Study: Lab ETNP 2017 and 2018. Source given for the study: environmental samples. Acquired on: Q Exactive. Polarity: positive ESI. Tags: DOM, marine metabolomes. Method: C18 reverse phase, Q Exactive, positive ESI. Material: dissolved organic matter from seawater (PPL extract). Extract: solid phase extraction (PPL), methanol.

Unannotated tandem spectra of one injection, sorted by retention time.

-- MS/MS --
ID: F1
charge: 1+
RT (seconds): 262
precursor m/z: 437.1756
M/Z|RA [%]
109.0648|15.3
157.1010|15.2
161.0959|15.8
173.0962|15.8
197.0959|17.7
199.1115|16.9
201.0910|16.2
211.1119|19.9
225.1268|14.9
239.1072|19.8
243.1387|16.5
253.1233|20.4
257.1169|19.0
267.1374|19.3
271.0997|15.5
271.1331|22.6
281.1172|18.9
281.1533|15.0
285.1122|16.9
285.1488|20.8
295.1329|18.3
297.1487|17.1
299.1273|24.2
313.1434|28.9
327.1228|21.4
331.1536|18.9
341.1384|27.2
359.1492|38.3
373.1645|22.2
377.1592|15.5
387.1422|25.2
391.1739|17.3
401.1535|16.0
405.1557|19.1
419.1667|24.3
437.1811|100.0

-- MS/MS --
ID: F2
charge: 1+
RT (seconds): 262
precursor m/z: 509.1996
M/Z|RA [%]
83.0492|11.9
95.0493|10.9
107.0853|11.0
109.0650|11.2
119.0857|17.7
121.0647|14.0
133.1015|10.0
137.0598|9.9
151.0752|16.3
153.0548|11.1
155.0700|9.9
157.1009|11.8
161.0961|12.3
169.1011|10.4
173.0964|12.8
175.1122|12.2
189.0910|13.9
201.0912|10.8
211.1121|11.3
225.1268|11.4
231.1013|9.8
257.1174|13.3
269.1175|10.6
279.1385|10.7
281.1544|12.0
283.1328|11.1
293.1188|10.9
297.1120|14.4
325.1058|10.1
325.1439|10.7
335.1656|10.2
353.1391|13.3
371.1492|10.1
413.1606|12.8
431.1723|11.0
509.2005|100.0

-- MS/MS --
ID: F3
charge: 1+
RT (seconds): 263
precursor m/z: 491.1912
M/Z|RA [%]
83.0493|7.0
93.0699|7.7
95.0491|6.5
105.0699|6.2
107.0856|8.8
109.0647|8.2
119.0856|8.0
121.1010|6.7
123.0805|8.0
133.1011|7.3
135.0805|11.6
145.1013|6.8
147.0805|6.7
151.0755|6.4
157.1012|6.2
159.0803|8.8
167.0709|6.1
173.0962|6.6
177.0904|6.8
183.1173|6.7
189.0910|8.6
211.1122|6.5
229.1223|6.4
253.1228|6.7
257.1163|6.6
293.1522|7.1
307.1317|7.2
307.1698|7.1
321.1471|7.1
339.1595|7.8
353.1386|6.5
395.1465|6.5
413.1571|7.0
459.1617|7.7
473.1720|13.1
491.1903|100.0

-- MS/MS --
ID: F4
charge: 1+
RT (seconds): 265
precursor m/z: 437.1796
M/Z|RA [%]
109.0646|42.3
161.0961|42.7
173.0960|46.7
203.1070|42.5
211.1122|55.4
213.0916|45.4
213.1270|46.5
215.1067|57.1
225.1273|55.3
227.1078|49.1
229.1219|48.7
239.1072|44.6
253.1224|62.0
257.1173|49.8
267.1393|51.0
271.1334|53.0
281.1173|63.6
285.1118|51.5
295.1328|54.7
299.1277|65.9
313.1434|86.5
327.1222|46.6
327.1598|50.8
331.1541|55.9
341.1378|73.5
341.1758|45.3
345.1334|46.2
355.1541|43.0
359.1490|97.2
373.1647|68.7
377.1609|45.2
387.1442|64.6
391.1766|57.5
401.1536|58.6
405.1540|57.8
419.1665|100.0

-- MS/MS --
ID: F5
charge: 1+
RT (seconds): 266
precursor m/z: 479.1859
M/Z|RA [%]
105.0697|9.6
109.0650|10.4
119.0855|11.1
123.0805|10.5
157.1012|10.5
173.0964|10.5
189.0911|9.7
199.1118|9.9
201.0910|11.1
211.1117|9.7
225.1272|10.8
227.1065|9.8
239.1065|11.1
253.1216|9.7
267.1013|9.6
281.1173|13.9
295.1337|11.0
309.1117|8.8
309.1477|11.7
323.1273|10.5
323.1630|9.3
327.1228|11.2
327.1597|9.2
337.1423|8.9
341.1383|10.0
351.1584|10.6
355.1541|15.6
369.1697|9.8
383.1486|10.9
383.1863|9.9
401.1546|11.6
429.1537|8.8
443.2090|9.5
447.1649|9.4
461.1769|19.8
479.1908|100.0

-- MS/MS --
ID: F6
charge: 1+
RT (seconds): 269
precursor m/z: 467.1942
M/Z|RA [%]
107.0855|18.2
109.0647|23.7
119.0853|21.3
135.0804|19.9
147.0802|22.2
157.1006|21.5
175.0755|19.2
183.1169|18.3
191.1066|18.9
193.0859|21.1
201.0907|20.6
205.0846|21.2
227.1074|23.3
231.1008|21.3
241.1222|24.7
255.1021|22.2
255.1372|21.9
269.1180|21.3
269.1538|19.4
283.1329|25.4
297.1483|25.4
301.1439|18.6
311.1272|28.4
311.1640|21.4
325.1440|24.8
329.1379|22.9
339.1223|20.0
343.1535|23.9
357.1305|23.1
357.1704|19.8
371.1447|29.5
389.1600|34.5
403.1754|19.5
417.1537|21.8
449.1785|25.9
467.1914|100.0

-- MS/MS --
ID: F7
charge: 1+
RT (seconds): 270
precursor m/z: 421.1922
M/Z|RA [%]
107.0855|18.8
157.1014|18.1
173.0959|22.4
183.1173|18.7
195.1169|19.0
211.1127|19.3
213.1268|17.6
215.1071|17.3
223.1128|18.4
227.1060|25.2
237.1279|20.3
241.1218|21.8
255.1010|17.5
255.1390|26.7
265.1220|22.2
269.1171|21.3
269.1523|23.2
283.1326|34.0
297.1126|17.5
297.1487|37.4
301.1435|25.9
311.1278|18.4
315.1593|25.5
325.1433|34.0
329.1380|19.4
329.1703|20.0
339.1595|19.4
343.1543|32.9
357.1700|31.5
361.1660|22.0
371.1492|28.4
375.1833|21.5
385.1651|21.6
389.1633|27.0
403.1759|48.1
421.1884|100.0

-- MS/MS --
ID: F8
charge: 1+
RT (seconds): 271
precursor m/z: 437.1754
M/Z|RA [%]
109.0649|52.0
135.0804|52.2
145.1012|51.3
159.1166|51.3
161.0960|52.5
173.0958|60.4
183.1165|52.5
199.1116|55.8
211.1121|66.9
225.1276|68.3
239.1077|54.7
241.1223|51.1
243.1012|55.0
253.1228|83.1
255.1373|59.6
257.1178|58.5
267.1379|56.5
271.1330|67.1
281.1170|63.5
281.1529|53.8
285.1122|54.5
295.1325|60.1
299.1278|82.4
313.1435|71.0
317.1384|62.0
327.1227|64.5
327.1596|57.3
331.1544|61.3
341.1388|65.2
345.1316|53.9
359.1489|100.0
373.1634|51.2
377.1567|57.9
387.1407|56.4
405.1537|78.5
419.1667|81.5

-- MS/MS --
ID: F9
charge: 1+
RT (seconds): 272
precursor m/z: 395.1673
M/Z|RA [%]
157.1010|47.9
171.1168|55.7
183.1167|44.3
185.1322|41.2
187.1117|40.6
199.1115|40.7
201.0913|46.9
201.1274|40.6
211.1124|49.3
215.1066|62.5
225.1269|40.9
229.1223|71.5
239.1069|42.1
243.1009|47.3
243.1377|55.5
253.1232|51.0
257.1172|77.9
257.1535|40.1
271.1331|91.5
275.1280|57.5
285.1126|54.3
285.1487|47.6
289.1441|53.2
299.1278|82.1
299.1644|47.0
303.1229|46.7
303.1589|47.0
313.1433|41.2
317.1387|100.0
331.1542|77.1
335.1493|42.5
345.1329|53.8
349.1651|65.2
359.1483|62.7
363.1448|65.0
377.1571|91.6

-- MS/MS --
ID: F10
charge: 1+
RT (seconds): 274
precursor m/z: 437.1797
M/Z|RA [%]
119.0853|12.6
171.1169|11.7
173.0962|13.5
177.0914|11.2
185.0959|12.8
201.0904|11.0
211.1127|11.6
215.1073|12.4
225.1269|13.9
229.1228|14.0
239.1076|12.9
241.1215|11.2
243.1381|12.3
253.1220|14.9
255.1384|12.3
257.1172|14.4
267.1383|13.9
271.1329|20.3
281.1171|18.0
281.1531|11.3
285.1120|12.7
285.1485|15.7
295.1329|11.6
299.1279|18.9
313.1436|15.7
327.1224|13.1
327.1590|12.2
331.1544|11.9
341.1382|18.1
341.1754|12.1
345.1326|11.9
359.1492|21.5
359.1868|11.0
405.1523|13.3
419.1623|13.8
437.1846|100.0

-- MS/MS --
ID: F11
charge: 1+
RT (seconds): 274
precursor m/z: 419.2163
M/Z|RA [%]
119.0857|41.4
135.0798|51.6
173.0959|52.1
183.1162|46.3
185.0962|45.1
199.1116|44.4
211.1122|42.9
215.1067|43.5
225.1281|61.7
251.1435|42.6
253.1223|79.6
255.1377|57.5
267.1384|65.1
271.1340|48.6
281.1177|61.6
281.1542|64.9
285.1489|45.6
295.1331|63.8
295.1696|44.7
299.1283|74.4
313.1435|70.4
323.1274|53.7
327.1593|72.0
341.1389|80.4
341.1700|66.9
355.1527|72.6
355.1919|70.5
357.1678|42.4
359.1474|67.1
359.1868|47.1
373.1610|66.0
373.2021|45.6
383.1867|53.9
387.1410|62.7
401.1525|100.0
401.2037|85.0

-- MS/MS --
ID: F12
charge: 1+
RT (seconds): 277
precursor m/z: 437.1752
M/Z|RA [%]
95.0491|52.8
171.1170|58.5
173.0963|48.8
183.1173|53.5
211.1122|58.5
215.1062|53.2
227.1078|48.5
229.1223|58.5
239.1075|59.8
241.1227|53.2
243.1380|51.5
253.1230|63.3
255.1379|53.0
257.1159|56.3
267.1382|53.8
271.1331|54.7
281.1178|65.8
281.1537|57.8
285.1122|56.1
285.1483|59.3
295.1328|49.9
295.1684|48.9
299.1281|90.0
313.1438|71.9
317.1385|55.0
327.1220|53.3
327.1591|56.7
341.1377|86.0
341.1748|68.0
359.1490|100.0
373.1640|52.8
377.1591|55.5
387.1413|64.1
405.1534|70.8
419.1614|67.6
419.2089|62.1

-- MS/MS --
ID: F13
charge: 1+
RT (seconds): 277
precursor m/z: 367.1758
M/Z|RA [%]
109.0648|41.5
145.1010|41.6
157.1012|51.1
159.0808|40.7
159.1171|63.4
161.0961|53.0
171.1166|41.7
173.0965|54.7
177.0908|48.7
183.1170|45.7
185.0961|41.6
187.1117|60.0
191.1066|42.2
201.0906|46.1
201.1270|49.9
203.1064|42.3
215.1072|68.7
217.1222|43.0
229.1222|100.0
243.1382|82.8
247.1333|49.9
257.1180|57.1
261.1482|59.8
271.1329|78.2
275.1277|64.3
289.1070|48.8
289.1431|96.3
303.1589|76.1
307.1541|58.0
317.1382|75.2
321.1700|51.4
331.1537|55.1
335.1496|50.6
349.1645|87.4
350.1666|45.5
367.1802|67.3

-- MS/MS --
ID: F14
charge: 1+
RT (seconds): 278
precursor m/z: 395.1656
M/Z|RA [%]
119.0854|30.2
157.1009|33.2
171.1171|29.6
173.0962|37.0
185.0957|30.4
187.1120|33.4
197.0961|38.6
211.1121|38.3
215.1068|41.5
229.1224|44.3
239.1076|30.9
243.1012|35.6
243.1384|44.9
253.1230|32.6
257.1178|51.6
257.1526|29.2
271.1330|68.0
275.1278|36.5
285.1119|35.8
285.1483|41.7
289.1429|36.0
299.1276|59.7
299.1640|39.5
303.1229|38.9
303.1597|31.7
313.1432|30.6
317.1382|68.1
331.1537|49.0
331.1911|29.8
335.1489|44.5
345.1329|41.6
349.1642|44.9
359.1472|36.3
363.1438|43.6
377.1573|64.6
395.1691|100.0

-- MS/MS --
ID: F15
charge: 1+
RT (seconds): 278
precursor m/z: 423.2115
M/Z|RA [%]
135.0803|64.3
157.1013|60.9
173.0958|61.5
177.0911|57.6
187.1118|59.7
189.0906|54.6
211.1122|59.5
215.1063|62.8
225.1277|79.1
229.1222|66.7
253.1220|55.3
257.1177|75.7
257.1527|58.7
267.1371|70.3
271.1316|79.7
281.1522|62.5
285.1109|90.2
285.1474|87.2
299.1267|70.3
299.1629|68.7
303.1215|71.2
309.1463|60.2
313.1416|67.9
317.1374|65.7
327.1212|55.9
327.1579|100.0
331.1206|54.8
345.1311|82.6
345.1693|92.0
355.1534|59.7
359.1873|61.3
373.1663|63.6
387.1809|64.8
391.1319|74.7
405.1416|62.0
405.1973|71.8

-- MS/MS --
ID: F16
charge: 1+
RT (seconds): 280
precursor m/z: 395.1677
M/Z|RA [%]
107.0854|26.0
109.0646|25.4
171.1168|33.0
173.0961|29.8
187.1120|33.2
199.1116|28.6
201.0911|38.5
211.1120|40.1
213.1283|25.9
215.1066|46.6
225.1276|27.2
229.1222|47.2
239.1079|26.4
243.1015|31.5
243.1380|32.9
253.1232|25.5
257.1172|59.9
257.1536|30.0
271.1330|47.4
275.1280|31.4
285.1124|35.8
285.1485|31.1
289.1438|38.0
299.1277|49.7
299.1643|33.6
303.1233|29.1
317.1384|65.7
317.1753|32.0
331.1537|37.2
335.1487|26.8
345.1330|48.7
349.1639|30.1
359.1482|29.9
363.1440|33.6
377.1560|59.2
395.1727|100.0

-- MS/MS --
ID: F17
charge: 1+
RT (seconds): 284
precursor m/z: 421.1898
M/Z|RA [%]
109.0648|10.6
157.1012|12.8
171.1168|10.7
173.0961|11.9
183.1167|12.9
185.0953|10.3
189.0915|10.9
195.1165|11.9
199.1113|11.1
209.1335|11.4
215.1072|11.9
223.1125|12.0
227.1070|14.6
237.1289|12.1
241.1225|13.7
255.1381|17.2
265.1228|13.5
269.1210|12.9
269.1531|18.4
283.1324|19.5
297.1484|21.3
301.1434|13.6
311.1277|11.6
311.1638|12.0
315.1588|20.7
325.1435|22.1
329.1379|14.0
343.1541|26.2
357.1696|14.9
361.1640|15.4
371.1473|13.4
375.1806|12.0
385.1613|15.4
389.1600|18.6
403.1725|22.4
421.1842|100.0

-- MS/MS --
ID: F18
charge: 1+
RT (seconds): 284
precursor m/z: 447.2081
M/Z|RA [%]
107.0856|9.5
109.0648|8.4
119.0854|7.9
133.1012|8.3
135.0804|8.4
147.0803|9.3
157.1011|7.7
161.0961|10.0
169.1015|8.7
171.1171|7.7
185.0965|7.6
189.0908|9.3
197.0961|8.4
207.1169|8.1
209.1326|8.1
215.1068|8.8
225.0914|8.5
225.1279|9.3
227.1066|8.5
237.1275|7.7
281.1540|8.0
295.1316|8.7
309.1478|10.0
323.1269|7.8
323.1641|8.5
341.1753|8.9
351.1589|12.9
369.1702|15.0
383.1855|13.7
397.1641|9.5
401.1968|10.0
411.2172|7.9
415.1345|8.2
415.1780|8.2
429.1898|21.0
447.2043|100.0

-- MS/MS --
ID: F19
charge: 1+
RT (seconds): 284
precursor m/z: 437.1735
M/Z|RA [%]
107.0854|54.7
119.0854|57.3
123.0802|66.2
173.0959|66.8
189.0906|61.1
201.0910|56.9
213.1272|60.0
215.1064|77.9
225.0916|55.9
225.1287|59.9
229.1222|66.4
239.1079|55.7
241.1228|63.6
243.1011|56.5
253.1235|74.5
267.1380|55.5
271.1327|80.7
281.1173|60.4
285.1119|62.3
285.1480|62.2
299.1278|91.9
299.1637|54.9
313.1433|72.5
317.1374|57.6
327.1590|69.7
331.1546|57.6
341.1379|63.2
341.1757|65.2
345.1330|69.9
359.1477|100.0
359.1878|62.8
387.1370|67.9
391.1724|57.2
401.2021|61.0
405.1522|96.6
419.1613|60.1

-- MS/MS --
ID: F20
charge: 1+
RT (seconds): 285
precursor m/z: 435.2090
M/Z|RA [%]
109.0651|28.1
145.1015|25.0
157.1010|27.4
171.1163|25.9
173.0962|27.7
183.1172|25.9
211.1124|28.9
213.1274|25.5
223.1131|27.4
227.1063|28.4
237.1290|28.4
241.1232|31.0
255.1390|37.2
265.1241|31.1
269.1183|31.5
269.1517|30.3
283.1331|27.8
283.1691|29.2
293.1537|26.4
297.1485|45.8
307.1317|27.9
311.1640|43.3
325.1434|37.4
329.1380|26.4
329.1698|29.0
339.1589|50.4
343.1552|27.8
357.1697|59.6
371.1856|35.9
385.1663|25.1
389.1986|30.6
399.1784|31.7
403.1293|32.9
403.1824|27.9
417.1907|48.3
435.2084|100.0

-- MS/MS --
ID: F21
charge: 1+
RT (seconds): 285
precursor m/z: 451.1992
M/Z|RA [%]
109.0648|16.0
119.0854|16.3
123.0803|16.2
133.1010|16.1
159.0804|16.4
173.0962|19.3
199.1114|16.1
201.0904|19.0
215.1074|16.1
225.1274|15.7
227.1074|18.1
229.1227|15.4
239.1071|18.6
253.1235|19.1
257.1174|15.2
257.1541|16.1
267.1378|17.0
271.1323|17.5
285.1479|16.8
295.1328|28.6
299.1281|23.6
309.1477|15.4
313.1437|24.3
327.1221|16.3
327.1590|24.6
331.1548|15.7
341.1387|15.9
345.1694|15.4
355.1535|24.2
359.1485|19.5
373.1640|22.4
401.1563|18.5
415.1754|16.4
419.1753|25.5
433.1845|19.8
451.1988|100.0

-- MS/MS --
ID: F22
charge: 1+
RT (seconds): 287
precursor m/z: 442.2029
M/Z|RA [%]
123.0804|36.2
183.1014|39.6
227.1061|44.4
231.1019|32.8
245.1169|35.0
255.1020|32.9
255.1383|36.8
259.1329|49.5
269.1177|51.9
273.1126|34.6
273.1463|42.1
287.1277|52.5
287.1643|32.1
301.1428|42.7
315.1216|48.1
315.1592|44.2
319.1536|35.2
329.1380|72.2
329.1753|31.9
333.1332|48.2
333.1651|32.8
347.1487|87.3
347.1862|32.9
351.1433|32.2
361.1646|46.5
365.1594|74.0
375.1408|70.9
375.1858|39.2
379.1755|55.6
389.1535|47.6
389.2045|35.3
393.1519|65.9
401.1553|35.5
407.1659|100.0
407.2088|35.3
425.1794|50.1

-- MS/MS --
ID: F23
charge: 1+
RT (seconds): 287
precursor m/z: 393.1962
M/Z|RA [%]
157.1012|50.9
171.1165|46.8
173.0958|44.9
187.1118|36.2
199.1116|40.7
211.1121|36.4
213.0913|39.2
213.1270|37.7
227.1075|48.4
227.1430|43.3
229.1224|50.6
241.1230|49.9
255.1017|43.8
255.1378|66.3
269.1191|51.4
269.1534|65.6
273.1136|40.0
273.1476|43.9
283.1327|39.2
287.1277|53.2
287.1638|54.6
297.1488|79.9
301.1435|47.0
311.1640|36.3
315.1225|57.8
315.1590|95.0
329.1746|64.0
333.1697|51.7
343.1540|60.2
347.1855|51.5
357.1694|51.9
361.1247|40.2
361.1658|49.9
375.1341|41.5
375.1824|87.2
393.1919|100.0

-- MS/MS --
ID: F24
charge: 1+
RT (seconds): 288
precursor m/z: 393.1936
M/Z|RA [%]
119.0856|38.2
157.1011|44.1
171.1171|36.1
185.0961|31.9
199.1112|33.4
211.1115|36.1
213.0917|41.4
213.1274|45.5
227.1077|39.0
227.1427|40.0
237.1270|32.2
241.1223|52.4
245.1175|32.1
255.1008|37.0
255.1380|49.4
259.1322|36.8
269.1179|39.4
269.1535|65.1
273.1161|46.4
273.1464|52.1
283.1327|43.4
287.1311|47.6
287.1599|47.8
297.1484|62.7
301.1436|55.1
315.1221|51.5
315.1589|100.0
325.1438|31.8
329.1745|67.4
333.1693|46.1
343.1541|71.2
347.1859|44.8
357.1691|43.2
361.1661|50.0
375.1805|89.3
393.1924|90.5

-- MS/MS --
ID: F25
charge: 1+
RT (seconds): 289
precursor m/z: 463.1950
M/Z|RA [%]
95.0855|65.9
107.0857|86.6
119.0854|94.9
123.0806|68.7
133.1014|67.5
135.0806|65.0
145.1012|63.3
151.0756|62.8
157.1014|70.1
161.0961|70.6
173.0964|70.2
177.0909|63.2
183.1166|69.0
185.0963|61.1
189.0911|73.7
199.1114|67.5
201.0909|63.2
203.1072|64.6
211.1117|61.7
237.1279|67.8
251.1441|61.0
297.1484|91.1
307.1328|75.2
307.1693|63.1
311.1276|62.8
325.1435|75.5
339.1596|77.5
353.1370|95.2
367.1508|81.5
371.1855|62.5
385.1651|71.1
399.1787|60.0
403.1742|62.6
427.2111|70.1
431.1722|93.6
445.1777|100.0

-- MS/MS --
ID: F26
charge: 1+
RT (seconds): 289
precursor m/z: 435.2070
M/Z|RA [%]
107.0857|20.3
109.0649|18.4
157.1013|23.4
159.0804|19.0
183.1165|20.5
211.1117|24.3
225.1280|23.2
227.1068|18.0
241.1226|19.0
243.1380|19.0
251.1446|20.7
255.1385|22.9
269.1537|22.4
279.1382|18.9
283.1329|26.1
283.1692|20.3
297.1481|32.5
311.1273|19.9
311.1636|36.3
315.1219|18.2
315.1595|22.7
325.1434|21.8
325.1803|19.1
329.1753|18.4
339.1590|33.1
343.1538|29.6
353.1744|22.9
357.1699|33.0
371.1859|29.3
375.1404|19.8
385.1665|24.7
399.1790|22.4
403.1362|17.9
403.1792|25.3
417.1920|36.7
435.2069|100.0

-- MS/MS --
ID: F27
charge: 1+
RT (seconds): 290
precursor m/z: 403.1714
M/Z|RA [%]
107.0852|7.5
119.0854|7.3
123.0804|6.1
133.1014|7.8
135.0803|7.1
157.1012|10.0
161.0962|6.3
171.1167|6.6
173.0963|6.9
183.1166|6.1
185.0961|6.0
187.1113|5.8
211.1126|6.9
223.1123|7.3
255.1383|9.5
265.1224|7.5
269.1181|6.1
269.1537|8.1
279.1382|9.5
283.1327|8.4
283.1695|7.1
297.1480|9.2
311.1278|6.2
311.1640|8.8
325.1428|10.8
325.1800|8.2
339.1586|8.2
339.1960|7.0
343.1536|9.4
357.1691|9.5
357.2069|6.8
367.1909|6.1
371.1462|8.9
385.1608|10.5
385.2068|9.4
403.1736|100.0

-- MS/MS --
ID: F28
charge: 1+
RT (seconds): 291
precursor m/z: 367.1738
M/Z|RA [%]
119.0856|45.2
133.1008|40.5
145.1007|40.4
157.1010|40.5
159.0806|40.7
159.1163|46.9
161.0960|42.7
173.0955|42.6
173.1324|37.1
175.1114|38.5
187.1116|71.0
201.0903|40.4
201.1270|56.0
203.1065|36.5
211.1116|35.6
215.1075|58.7
215.1425|35.0
229.1222|74.1
233.1171|41.0
243.1379|83.3
245.1520|35.3
247.1317|50.2
257.1172|51.1
257.1539|39.1
261.1487|54.7
271.1330|77.4
275.1282|47.9
289.1436|100.0
303.1591|69.5
307.1543|57.0
317.1382|52.6
321.1704|45.7
331.1534|44.1
332.1570|34.8
335.1492|46.0
349.1648|57.4

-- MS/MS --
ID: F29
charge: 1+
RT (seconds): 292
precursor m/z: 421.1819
M/Z|RA [%]
107.0857|11.5
109.0648|9.7
121.1013|10.2
135.0801|10.0
157.1008|11.7
169.1011|9.6
171.1166|12.3
195.1169|10.6
213.0910|9.6
213.1273|9.9
225.1278|10.2
227.1074|10.5
229.1218|12.3
241.1231|12.2
255.1382|15.9
269.1538|14.9
283.1329|18.2
297.1482|20.8
301.1424|10.5
311.1273|13.2
311.1640|13.4
315.1593|12.8
325.1434|17.4
325.1799|10.7
329.1379|13.5
329.1750|9.8
343.1537|24.6
347.1453|9.6
357.1695|11.6
361.1655|13.9
371.1477|15.3
375.1804|11.9
385.2069|10.7
389.1586|16.2
403.1699|22.7
421.1840|100.0

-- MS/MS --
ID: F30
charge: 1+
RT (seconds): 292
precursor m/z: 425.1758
M/Z|RA [%]
107.0855|60.2
109.0649|52.9
119.0854|71.3
157.1008|55.0
159.0803|57.8
171.1166|71.0
173.0957|65.5
185.0959|62.6
187.1118|67.6
191.1069|56.0
199.1115|73.2
203.1067|58.5
213.0919|56.7
213.1267|52.8
217.0868|49.7
227.1063|83.4
229.1220|56.5
241.1219|82.8
245.1168|64.2
255.1022|50.1
255.1386|58.1
259.1337|55.4
269.1172|73.9
269.1520|53.5
273.1147|51.8
287.1281|63.9
301.1433|100.0
315.1227|60.6
315.1591|54.8
329.1382|67.6
329.1748|87.1
333.1336|64.8
347.1488|94.7
347.1858|56.7
375.1379|54.7
393.1514|57.7

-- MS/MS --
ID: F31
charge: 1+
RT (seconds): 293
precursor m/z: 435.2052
M/Z|RA [%]
105.0696|23.4
109.0648|26.7
119.0860|29.4
123.0804|28.1
145.1013|24.1
157.1015|28.4
171.1172|27.9
197.1326|22.4
199.1115|22.3
211.1115|23.1
215.1063|23.1
241.1229|24.0
251.1425|31.5
255.1387|27.4
269.1184|24.3
269.1534|26.0
279.1378|26.7
283.1323|24.9
283.1691|22.2
297.1485|43.3
311.1637|33.9
315.1594|25.1
325.1430|31.0
325.1799|23.2
329.1747|28.0
339.1588|40.6
343.1544|31.6
357.1698|42.0
375.1396|24.0
375.1830|25.0
385.1656|22.2
389.1991|24.3
403.1286|26.3
403.1824|27.3
417.1936|42.3
435.2072|100.0

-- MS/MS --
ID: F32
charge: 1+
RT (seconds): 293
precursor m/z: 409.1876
M/Z|RA [%]
119.0855|49.1
121.1011|48.4
133.1013|50.5
157.1008|55.6
159.0806|49.6
171.1171|61.6
173.0962|49.9
175.1114|50.2
187.1112|57.6
211.1119|64.8
215.1070|70.9
225.1285|57.0
227.1072|50.6
229.1225|73.0
243.1025|51.1
243.1382|72.9
253.1233|58.7
257.1174|77.5
257.1531|47.4
271.1329|93.3
285.1483|100.0
299.1280|83.6
299.1643|59.1
303.1590|66.8
313.1437|95.5
317.1384|53.7
327.1589|49.5
331.1542|95.3
341.1377|54.0
345.1701|60.2
349.1653|60.3
359.1488|81.5
373.1617|58.2
377.1606|84.6
391.1741|96.5
392.1748|47.5

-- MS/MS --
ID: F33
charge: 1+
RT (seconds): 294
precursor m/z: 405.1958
M/Z|RA [%]
119.0853|13.4
145.1014|11.6
157.1014|15.1
171.1167|12.8
173.0961|12.5
183.1160|12.7
211.1119|12.9
215.1058|12.4
225.1278|16.4
227.1082|12.6
229.1224|12.1
239.1070|14.1
239.1429|15.4
253.1226|15.0
257.1166|11.6
267.1017|12.0
267.1381|23.5
271.1329|15.5
281.1174|12.6
281.1534|18.6
285.1120|13.5
285.1486|15.8
299.1279|12.4
299.1640|19.2
309.1488|18.0
313.1430|17.7
327.1589|20.7
341.1747|24.8
345.1346|12.6
345.1682|17.2
359.1858|20.9
369.1689|15.2
373.1671|12.5
387.1406|11.9
387.1808|30.3
405.1907|100.0

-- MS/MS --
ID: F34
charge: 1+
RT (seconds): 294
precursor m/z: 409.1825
M/Z|RA [%]
107.0857|30.9
119.0853|32.3
171.1165|33.2
173.0958|42.3
183.1166|33.8
187.1116|35.7
189.0911|37.2
197.1329|30.8
199.1118|36.1
201.0913|43.2
211.1117|43.1
215.1067|37.9
225.1272|43.6
227.1079|30.9
229.1225|54.7
243.1026|36.1
243.1380|55.8
253.1228|47.0
257.1180|45.3
257.1526|40.4
267.1380|34.8
271.1330|64.9
275.1277|30.4
285.1484|57.4
289.1434|40.4
299.1280|56.5
299.1642|33.6
303.1584|46.1
313.1434|82.4
317.1390|54.1
331.1541|100.0
345.1696|50.1
349.1646|42.6
359.1491|58.8
377.1574|43.1
391.1727|64.3

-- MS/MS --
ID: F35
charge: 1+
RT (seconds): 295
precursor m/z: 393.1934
M/Z|RA [%]
107.0852|36.7
157.1012|45.8
159.0802|37.1
159.1167|43.5
171.1171|40.7
185.1319|39.4
197.1322|37.8
199.1116|47.7
213.1275|42.5
227.1069|48.8
229.1223|36.9
241.1227|55.5
245.1173|39.3
255.1025|45.1
255.1380|73.2
269.1182|40.0
269.1537|62.3
273.1481|51.8
283.1328|50.2
287.1280|43.1
287.1645|38.8
297.1488|65.3
301.1436|64.9
315.1225|54.0
315.1590|84.7
329.1374|38.1
329.1752|63.2
333.1320|40.9
333.1699|52.2
343.1545|57.3
347.1858|56.0
357.1698|42.2
361.1269|55.5
361.1603|45.2
375.1803|83.7
393.1912|100.0

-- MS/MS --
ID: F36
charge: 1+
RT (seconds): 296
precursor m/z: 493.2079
M/Z|RA [%]
93.0700|8.3
105.0701|9.7
107.0856|11.2
109.0648|12.3
119.0856|14.3
123.0806|11.0
133.1009|8.3
143.0859|9.0
157.1015|8.8
159.0803|8.5
161.0963|8.8
163.0756|9.8
167.0700|8.7
171.1167|9.4
173.0958|9.4
177.0912|10.3
187.1119|11.9
189.1273|9.6
191.1067|9.9
199.1119|8.5
203.1069|8.4
225.1282|10.0
227.1070|9.6
239.1434|8.8
253.1229|11.1
257.1173|8.3
267.1384|10.2
281.1187|8.3
309.1497|11.7
355.1553|9.3
369.1688|9.7
397.1635|11.4
401.1580|9.3
415.1754|10.1
475.1947|8.3
493.2080|100.0

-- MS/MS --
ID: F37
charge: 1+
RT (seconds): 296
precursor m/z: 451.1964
M/Z|RA [%]
95.0855|61.5
105.0698|60.3
109.0649|59.5
119.0855|64.5
121.1012|60.7
123.0803|67.6
133.1013|59.6
147.0804|70.1
159.0805|70.1
159.1170|58.3
161.0961|74.7
163.0754|59.3
171.1173|62.2
203.1065|58.6
211.1118|72.9
215.1073|77.5
225.1278|79.7
227.1070|63.2
229.1220|75.5
239.1067|62.7
243.1012|77.1
253.1233|75.3
267.1373|67.4
271.1331|64.1
285.1474|65.6
295.1337|91.3
313.1437|100.0
317.1384|59.2
327.1587|92.0
341.1375|64.2
345.1696|74.1
359.1498|62.5
373.1626|83.2
401.1557|77.9
419.1707|94.7
433.1817|76.1

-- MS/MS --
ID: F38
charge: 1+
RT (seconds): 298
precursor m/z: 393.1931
M/Z|RA [%]
107.0855|37.1
171.1166|47.7
173.0962|40.8
185.0959|39.6
185.1323|38.3
187.1124|39.4
199.1118|42.5
203.1069|37.9
213.0909|39.5
213.1275|51.8
227.1069|54.3
227.1422|50.0
229.1231|39.2
241.1230|57.0
255.1017|44.0
255.1381|68.1
269.1157|38.2
269.1516|73.8
273.1147|43.7
273.1478|55.3
283.1306|54.8
287.1255|63.2
287.1615|52.7
297.1463|74.4
301.1409|59.4
315.1200|37.1
315.1567|86.6
329.1721|59.0
333.1334|39.4
333.1699|50.3
343.1515|48.1
347.1831|52.2
357.1673|47.6
361.1624|57.5
375.1808|86.4
393.1898|100.0

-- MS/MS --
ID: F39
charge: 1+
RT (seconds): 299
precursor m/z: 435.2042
M/Z|RA [%]
83.0493|14.5
119.0854|19.9
123.0804|15.5
157.1010|19.6
171.1168|18.1
191.1068|17.0
195.1171|16.6
209.1327|20.0
213.0909|16.8
227.1069|17.9
255.1017|14.8
255.1374|20.9
269.1175|19.2
269.1538|22.7
279.1382|17.8
283.1335|20.9
283.1690|18.2
297.1123|16.3
297.1490|32.3
311.1642|23.9
315.1590|20.3
325.1431|18.9
329.1747|21.7
339.1591|30.2
339.1965|14.4
343.1542|21.8
357.1700|33.3
371.1849|22.0
375.1830|21.7
385.1641|21.9
389.1965|18.1
399.1803|16.6
403.1359|16.6
403.1793|21.9
417.1899|42.6
435.2043|100.0

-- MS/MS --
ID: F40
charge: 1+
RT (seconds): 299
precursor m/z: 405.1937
M/Z|RA [%]
133.1010|13.7
157.1011|14.8
159.0809|12.7
159.1172|12.1
161.0962|12.6
171.1166|13.8
187.1118|13.3
197.1323|13.8
199.1116|11.8
211.1111|14.0
215.1067|17.1
225.1269|13.9
227.1073|12.3
239.1067|11.6
239.1437|12.6
243.1387|15.6
253.1235|18.7
257.1531|11.6
267.1379|22.5
271.1328|16.7
281.1527|20.0
285.1486|17.1
295.1329|15.4
299.1641|20.4
309.1482|18.9
313.1437|22.3
313.1802|13.9
327.1588|31.8
331.1543|12.8
341.1738|18.2
345.1702|18.6
359.1860|23.6
369.1675|13.7
373.1671|20.0
387.1802|32.2
405.1904|100.0
